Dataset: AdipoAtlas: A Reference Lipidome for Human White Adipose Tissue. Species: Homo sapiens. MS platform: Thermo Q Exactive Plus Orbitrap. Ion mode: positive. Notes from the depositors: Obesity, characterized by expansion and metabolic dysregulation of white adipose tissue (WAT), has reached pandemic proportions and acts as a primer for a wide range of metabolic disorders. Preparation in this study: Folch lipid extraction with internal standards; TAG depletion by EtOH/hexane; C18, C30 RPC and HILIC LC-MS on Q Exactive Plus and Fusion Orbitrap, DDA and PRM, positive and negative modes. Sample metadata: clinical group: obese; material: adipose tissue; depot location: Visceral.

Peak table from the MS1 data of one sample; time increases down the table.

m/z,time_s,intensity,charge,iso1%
141.000,1981,2.7e6,-,-
103.956,1981,1.3e6,-,-
214.085,1981,7.3e5,-,-
214.084,1981,7.1e5,-,-
199.189,1982,1.4e6,-,-
114.092,1982,8.5e5,-,-
220.934,1983,7.1e5,-,-
105.954,1983,5.9e5,-,-
118.065,1986,2.1e6,-,-
149.023,1986,6.3e5,-,-
125.986,1987,1.6e6,-,-
216.085,1988,5.2e6,-,-
102.092,1989,1.8e6,-,-
212.074,1989,1.4e6,-,-
199.189,1989,1.3e6,-,-
214.084,1989,8.7e5,-,-
177.055,1989,5.1e5,-,-
114.092,1990,7.9e5,-,-
102.092,1990,2.3e6,-,-
101.080,1990,5.3e5,-,-
171.149,1991,5.2e5,-,-
105.954,1991,5.8e5,-,-
214.095,1992,6.8e5,-,-
125.986,1993,1.5e6,-,-
100.076,1993,5.0e6,-,-
141.000,1993,2.9e6,-,-
215.089,1993,7.5e5,-,-
214.085,1993,5.8e5,-,-
103.956,1995,1.4e6,-,-
141.000,1996,2.8e6,-,-
118.065,1996,2.1e6,-,-
125.986,1996,1.6e6,-,-
199.189,1997,1.4e6,-,-
105.954,2000,5.8e5,-,-
214.084,2000,8.0e5,-,-
149.023,2001,6.5e5,-,-
141.000,2002,2.6e6,-,-
125.986,2003,1.6e6,-,-
114.092,2003,8.8e5,-,-
103.956,2004,1.4e6,-,-
105.954,2004,5.9e5,-,-
146.980,2005,4.9e6,-,-
214.095,2005,6.4e5,-,-
100.076,2005,5.9e6,-,-
118.065,2007,2.2e6,-,-
103.956,2007,1.3e6,-,-
121.966,2009,8.1e5,1,4
103.956,2009,1.3e6,-,-
141.000,2010,2.6e6,-,-
100.076,2011,5.4e6,1,1
125.986,2014,1.6e6,-,-
288.922,2014,7.7e5,-,-
146.980,2016,4.7e6,-,-
102.092,2016,2.0e6,-,-
125.986,2016,1.5e6,-,-
214.085,2018,6.7e5,-,-
141.000,2019,2.9e6,-,-
103.956,2019,1.4e6,-,-
118.065,2019,2.1e6,-,-
125.986,2019,1.6e6,-,-
214.095,2019,7.3e5,1,8
214.084,2020,8.6e5,-,-
100.076,2021,5.5e6,-,-
114.092,2024,9.2e5,-,-
118.065,2025,2.1e6,-,-
146.980,2026,4.3e6,-,-
214.084,2026,6.4e5,-,-
100.076,2027,5.7e6,-,-
102.092,2027,1.7e6,-,-
114.092,2027,8.2e5,-,-
125.986,2028,1.6e6,-,-
103.956,2028,1.4e6,-,-
102.092,2029,1.6e6,-,-
114.092,2029,8.5e5,-,-
141.000,2030,2.5e6,-,-
121.966,2030,7.9e5,-,-
105.954,2030,5.5e5,-,-
102.092,2032,1.5e6,-,-
118.065,2033,2.1e6,-,-
171.149,2034,5.4e5,-,-
125.986,2034,1.6e6,-,-
214.084,2035,6.7e5,-,-
149.023,2036,6.8e5,-,-
118.065,2037,2.1e6,-,-
141.000,2037,2.6e6,-,-
231.116,2038,3.9e6,-,-
125.986,2038,1.6e6,-,-
199.189,2039,1.3e6,-,-
